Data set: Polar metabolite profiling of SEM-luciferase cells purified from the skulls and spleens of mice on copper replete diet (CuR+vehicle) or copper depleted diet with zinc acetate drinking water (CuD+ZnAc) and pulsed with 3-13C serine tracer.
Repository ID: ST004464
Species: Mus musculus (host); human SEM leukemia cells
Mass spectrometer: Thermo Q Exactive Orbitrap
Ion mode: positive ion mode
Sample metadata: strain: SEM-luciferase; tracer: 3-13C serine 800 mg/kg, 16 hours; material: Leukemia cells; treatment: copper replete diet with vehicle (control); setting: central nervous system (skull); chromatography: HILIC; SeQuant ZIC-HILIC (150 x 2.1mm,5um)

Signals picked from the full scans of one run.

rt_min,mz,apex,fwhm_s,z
2.52,116.106,2.3e5,31,-
2.52,814.655,2.1e5,9,-
2.52,384.291,2.1e5,14,-
2.52,621.406,1.8e5,23,-
2.54,181.025,3.6e5,10,-
2.54,369.219,2.4e5,10,-
2.54,272.214,2.1e5,20,-
2.54,156.101,2.1e5,36,-
2.54,114.110,1.9e5,17,-
2.56,196.153,6.7e5,9,-
2.56,253.122,4.7e5,21,-
2.56,188.127,4.1e5,28,-
2.56,142.122,3.9e5,31,-
2.56,818.606,3.0e5,24,-
2.56,304.200,2.7e5,28,-
2.56,309.975,2.7e5,21,-
2.56,218.208,2.4e5,16,-
2.56,172.096,2.3e5,16,-
2.56,340.195,2.0e5,13,-
2.56,844.622,2.0e5,7,-
2.56,150.127,1.7e5,10,-
2.57,173.078,4.9e5,9,-
2.57,270.147,3.9e5,21,-
2.57,89.059,3.6e5,23,-
2.57,443.279,2.7e5,25,-
2.57,413.371,2.6e5,38,-
2.57,371.143,2.3e5,16,-
2.57,240.191,2.2e5,22,-
2.57,98.096,1.8e5,7,-
2.59,103.131,1.8e5,23,-
2.61,298.085,5.1e5,21,-
2.63,100.075,3.2e5,26,-
2.63,831.410,2.2e5,8,-
2.67,504.857,5.8e5,16,-
2.67,250.982,2.2e5,44,-
2.67,144.138,1.6e5,6,-
2.67,234.144,1.6e5,13,-
2.69,221.107,4.1e5,23,-
2.69,170.044,2.9e5,18,-
2.69,95.060,2.4e5,14,-
2.69,506.224,2.0e5,32,-
2.69,708.454,1.6e5,7,-
2.71,208.152,5.8e5,17,-
2.71,182.164,3.5e5,161,-
2.71,459.389,1.4e5,10,-
2.73,126.102,5.5e5,8,-
2.73,193.001,2.2e5,52,-
2.73,337.315,2.0e5,28,-
2.73,517.271,1.9e5,8,-
2.75,500.845,1.9e5,5,-
2.75,371.208,1.9e5,8,-
2.77,155.081,9.1e5,15,-
2.77,134.081,2.3e5,14,-
2.77,283.069,1.8e5,17,-
2.77,173.132,1.7e5,22,-
2.77,932.805,1.5e5,8,-
2.79,137.082,7.6e5,15,-
2.79,149.081,4.1e5,14,-
2.79,193.107,3.6e5,7,-
2.79,125.082,3.3e5,22,-
2.79,210.183,2.2e5,15,-
2.80,170.092,7.7e5,13,-
2.80,140.081,6.5e5,6,-
2.80,154.049,2.8e5,33,-
2.80,234.129,2.6e5,15,-
2.80,502.011,2.4e5,10,-
2.80,126.054,2.4e5,20,-
2.80,204.121,2.3e5,23,-
2.80,243.092,2.2e5,14,-
2.80,89.071,2.1e5,6,-
2.82,498.849,8.8e5,20,-
2.82,488.859,6.8e5,15,-
2.82,894.823,6.1e5,11,-
2.82,881.849,5.0e5,13,-
2.82,125.090,3.5e5,16,-
2.82,916.805,3.2e5,8,-
2.82,254.153,3.2e5,25,-
2.82,240.065,3.0e5,24,-
2.82,557.161,2.7e5,24,-
2.82,290.259,2.3e5,26,-
2.82,229.150,2.0e5,18,-
2.82,247.160,1.9e5,39,-
2.82,450.326,1.9e5,13,-
2.84,153.065,6.7e5,14,-
2.84,486.975,5.6e5,18,-
2.84,239.134,3.5e5,64,-
2.86,910.821,6.8e5,13,1
2.86,475.974,6.6e5,26,-
2.86,505.948,2.7e5,18,-
2.86,518.223,2.7e5,35,-
2.86,472.311,2.4e5,16,-
2.86,556.408,2.2e5,19,-
2.86,435.290,1.7e5,5,-
2.88,905.866,5.9e5,11,1
2.88,192.086,3.8e5,8,-
2.88,456.891,3.7e5,26,-
2.88,148.096,2.5e5,10,-
2.88,505.381,2.3e5,9,-
2.88,627.500,1.8e5,10,-
2.88,502.214,1.6e5,13,-
2.88,240.155,1.3e5,11,-
2.90,140.081,9.2e5,5,-
2.90,279.049,7.1e5,13,-
2.90,166.097,7.0e5,15,-
2.90,122.071,7.0e5,5,-
2.90,209.100,5.5e5,18,-
2.90,154.097,5.3e5,5,-
2.90,231.079,4.9e5,13,-
2.90,136.086,4.8e5,7,-
2.90,261.123,4.4e5,32,-
2.90,115.086,3.9e5,7,-
2.90,884.833,3.7e5,11,-
2.90,250.087,2.9e5,9,-
2.90,152.081,2.9e5,8,-
2.90,190.107,2.7e5,24,-
2.90,117.102,2.5e5,34,-
2.90,449.955,2.4e5,5,-
2.90,111.055,2.4e5,71,-
2.90,895.826,2.3e5,7,-
2.90,723.480,2.3e5,44,-
2.90,731.573,1.9e5,9,-
2.90,159.157,1.8e5,16,-
2.90,114.054,1.7e5,24,-
2.92,160.132,4.2e5,17,-
2.92,523.921,3.8e5,14,-
2.92,428.925,3.2e5,29,-
2.92,905.566,2.4e5,30,-
2.92,858.570,2.2e5,14,-
2.92,422.955,2.0e5,6,-
2.92,752.374,1.8e5,34,-
2.94,852.859,4.0e5,13,1
2.94,750.375,3.9e5,28,-
2.94,444.283,3.1e5,15,-
2.94,233.147,2.3e5,13,-
2.94,830.538,1.6e5,10,-
2.96,147.076,3.8e5,16,-
2.98,121.039,4.9e5,24,-
2.98,139.050,4.3e5,26,-
2.98,849.875,3.7e5,13,-
2.98,272.178,2.1e5,15,-
2.98,267.187,2.0e5,87,-
2.98,528.376,2.0e5,18,-
2.98,458.280,1.7e5,6,-
2.98,605.322,1.5e5,13,-
3.00,412.914,3.9e5,33,-
3.00,845.410,3.9e5,61,-
3.00,111.493,2.5e5,34,-
3.00,396.177,2.5e5,64,-
3.00,299.150,1.9e5,47,-
3.00,158.117,1.8e5,20,-
3.00,109.101,1.7e5,6,-
3.02,842.924,8.5e5,23,-
3.02,217.101,3.6e5,13,-
3.02,422.297,3.1e5,25,-
3.02,443.015,2.5e5,18,-
3.02,496.909,2.3e5,10,-
3.02,112.095,2.2e5,8,-
3.02,446.203,2.0e5,17,-
3.03,137.070,4.6e5,13,-
3.03,283.181,1.9e5,68,-
3.03,702.505,1.8e5,17,-
3.03,751.378,1.8e5,38,-
3.03,186.148,1.6e5,62,-
3.05,449.942,9.1e5,37,-
3.05,844.407,8.0e5,40,-
3.05,445.977,6.9e5,29,-
3.05,139.086,3.8e5,16,-
3.05,240.097,3.5e5,15,-
3.05,377.244,2.5e5,26,-
3.05,308.268,2.4e5,28,-
3.05,774.604,2.1e5,28,-
3.05,381.152,2.0e5,28,-
3.05,445.701,2.0e5,21,-
3.05,142.086,1.9e5,10,-
3.05,706.557,1.9e5,6,-
3.05,846.412,1.8e5,28,-
3.05,212.147,1.7e5,7,-
3.05,140.070,1.6e5,13,-
3.05,781.560,1.4e5,11,-
3.07,830.876,6.4e5,25,-
3.07,650.434,4.4e5,59,-
3.07,818.899,3.2e5,57,-
3.07,146.117,3.0e5,16,-
3.07,484.355,2.7e5,30,-
3.07,403.096,2.5e5,33,-
3.07,348.048,2.4e5,26,-
3.09,149.082,1.9e5,7,-
3.11,71.939,6.8e5,71,-
3.11,72.050,3.1e5,62,-
3.11,72.049,2.4e5,72,-
3.11,291.243,2.2e5,24,-
3.11,345.215,2.2e5,28,-
3.11,558.315,1.7e5,7,-
3.11,271.037,1.6e5,6,-
3.11,237.165,1.5e5,13,-
3.11,333.285,1.4e5,8,-
3.11,295.142,1.3e5,13,-
3.13,491.954,6.9e5,107,-
3.13,197.128,6.9e5,18,-
3.13,71.938,5.6e5,71,-
